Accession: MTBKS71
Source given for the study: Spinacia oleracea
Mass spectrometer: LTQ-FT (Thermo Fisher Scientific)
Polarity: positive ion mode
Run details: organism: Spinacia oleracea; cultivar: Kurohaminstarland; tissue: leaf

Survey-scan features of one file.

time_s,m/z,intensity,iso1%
2869,425.256,1.2e4,-
2871,502.577,1.0e4,-
2871,460.696,9.3e3,-
2873,1105.657,9.5e3,-
2873,394.888,8.5e3,-
2874,921.379,8.5e3,-
2874,460.705,8.3e3,-
2876,1184.170,2.6e4,-
2878,789.728,1.5e4,-
2878,1381.989,1.1e4,-
2878,394.867,9.8e3,-
2878,460.676,8.4e3,-
2878,368.546,8.1e3,-
2880,691.013,1.8e4,-
2880,614.235,1.6e4,-
2880,921.343,1.0e4,-
2882,460.681,9.0e3,-
2884,236.184,1.9e4,-
2884,350.118,1.2e4,-
2884,541.282,1.2e4,-
2884,770.492,1.1e4,-
2885,308.001,2.4e4,-
2885,502.558,1.1e4,-
2885,786.466,9.6e3,-
2885,603.433,8.0e3,-
2887,309.998,2.3e4,-
2887,1096.618,1.5e4,-
2887,690.988,1.3e4,-
2887,614.213,1.3e4,-
2887,789.706,1.1e4,-
2887,195.154,1.1e4,-
2887,764.506,1.0e4,-
2887,730.500,9.8e3,-
2887,921.310,8.8e3,-
2887,790.115,8.2e3,-
2889,691.015,1.7e4,-
2889,552.814,1.4e4,-
2889,394.871,1.2e4,-
2889,425.245,9.7e3,-
2891,236.184,2.1e4,-
2891,292.726,1.4e4,-
2891,818.563,1.4e4,-
2891,583.416,1.3e4,-
2891,584.419,8.2e3,-
2893,381.036,1.1e4,-
2893,568.446,9.5e3,-
2895,806.544,2.1e4,-
2895,785.463,2.0e4,-
2895,195.154,1.3e4,32
2895,782.560,1.1e4,-
2895,541.283,8.0e3,-
2895,789.447,8.0e3,-
2896,747.481,1.6e4,-
2896,614.262,1.5e4,-
2896,552.829,1.3e4,-
2896,1041.784,1.2e4,-
2896,502.574,1.2e4,-
2896,782.575,9.8e3,76
2896,1104.709,8.9e3,-
2896,848.591,8.1e3,49
2898,778.554,2.5e4,45
2898,832.580,1.9e4,-
2898,792.565,1.2e4,46
2898,834.575,1.1e4,48
2898,335.259,1.0e4,-
2898,394.883,9.8e3,-
2898,425.257,8.9e3,-
2898,788.620,8.5e3,-
2900,567.442,2.7e4,-
2900,1124.538,2.4e4,66
2900,308.001,2.4e4,18
2900,292.726,1.7e4,29
2900,690.992,1.1e4,-
2900,807.547,8.4e3,-
2902,817.560,2.7e4,-
2902,769.488,2.3e4,-
2902,691.026,2.3e4,-
2902,614.240,2.0e4,-
2902,1122.541,2.0e4,66
2902,789.742,1.8e4,-
2902,552.818,1.7e4,-
2902,394.877,1.3e4,-
2902,502.568,1.3e4,-
2902,909.560,1.2e4,58
2902,425.251,1.2e4,-
2902,1146.759,8.6e3,70
2904,766.540,2.5e4,26
2904,789.781,1.4e4,-
2904,552.840,1.4e4,-
2904,1101.643,8.5e3,-
2906,691.032,1.5e4,-
2906,1382.008,1.2e4,-
2906,921.356,1.2e4,-
2906,1090.828,1.0e4,-
2906,460.692,8.2e3,-
2907,729.496,1.9e4,-
2907,1183.668,1.8e4,-
2907,782.561,1.0e4,-
2907,709.483,1.0e4,-
2907,1092.843,9.1e3,-
2907,1097.622,9.0e3,-
2909,236.184,2.1e4,-
2909,1042.787,8.9e3,-
2909,607.267,8.5e3,-
2911,394.871,1.2e4,-
2911,502.561,1.0e4,-
2911,1105.591,9.9e3,-
2913,308.001,2.5e4,-
2913,1184.671,1.7e4,-
2913,789.732,1.3e4,-
2913,460.684,1.1e4,-
2913,425.246,9.3e3,-
2913,368.549,8.2e3,-
2915,552.807,1.3e4,-
2915,921.336,8.2e3,-
2920,541.282,1.1e4,61
2920,690.992,1.1e4,-
2924,350.117,1.5e4,-
2924,394.874,9.1e3,-
2926,394.885,8.7e3,-
2930,691.028,1.5e4,-
2930,1105.622,1.2e4,-
2930,502.566,8.1e3,-
2932,811.920,1.9e4,-
2932,541.282,1.6e4,-
2932,839.500,1.4e4,59
2932,394.879,1.1e4,-
2932,425.256,1.0e4,-
2932,1382.011,8.4e3,-
2934,614.219,1.3e4,-
2934,552.802,1.1e4,-
2938,309.998,2.0e4,-
2938,691.003,1.3e4,-
2938,614.230,1.2e4,-
2942,460.693,8.2e3,-
2943,614.254,1.5e4,-
2943,856.526,9.5e3,-
2945,236.184,1.8e4,-
2945,381.036,8.9e3,-
2947,1105.672,9.3e3,-
2947,789.778,9.3e3,-
2947,552.849,9.2e3,-
2951,350.117,1.4e4,-
2953,691.038,1.5e4,-
2953,789.753,1.2e4,-
2953,552.838,1.2e4,-
2953,425.259,9.6e3,-
2955,409.274,8.4e3,-
2957,898.790,8.6e3,-
2959,324.290,9.6e3,-
2961,614.258,1.5e4,-
2961,552.831,1.3e4,-
2961,394.884,1.1e4,-
2961,502.577,9.9e3,-
2961,460.696,8.7e3,-
2961,921.374,8.6e3,-
2963,309.998,2.1e4,-
2963,1105.626,9.3e3,-
2965,810.387,7.9e3,-
2967,236.184,2.2e4,-
2967,789.736,1.2e4,-
2967,552.822,1.2e4,-
2968,308.001,2.4e4,-
2968,614.239,1.4e4,-
2968,394.870,1.0e4,-
2970,691.013,1.3e4,-
2970,552.814,1.1e4,-
2972,691.000,1.2e4,-
2972,497.344,1.1e4,-
2974,309.998,2.1e4,-
2978,617.421,1.3e4,38
2978,614.267,1.2e4,-
2980,308.001,2.4e4,-
2980,691.047,1.2e4,-
2980,1066.239,1.1e4,142
2980,881.762,1.0e4,-
2982,633.417,9.2e3,58
2984,615.406,2.9e4,41
2984,236.184,2.2e4,-
2984,541.282,1.2e4,-
2988,599.411,1.7e4,49
2988,394.862,8.5e3,-
2990,690.987,1.1e4,-
2990,1381.949,8.3e3,-
2990,614.206,8.3e3,-
2992,691.000,1.4e4,-
2992,614.223,1.4e4,-
2992,552.802,1.1e4,-
2992,789.708,1.1e4,-
2992,394.860,8.2e3,-
2992,1105.572,8.1e3,-
2994,350.117,1.4e4,-
2995,899.793,9.3e3,-
2997,614.211,8.4e3,-
2999,614.239,1.4e4,-
2999,691.016,1.4e4,-
2999,541.282,1.3e4,-
2999,552.818,1.2e4,-
2999,789.730,1.1e4,-
2999,394.871,8.9e3,-
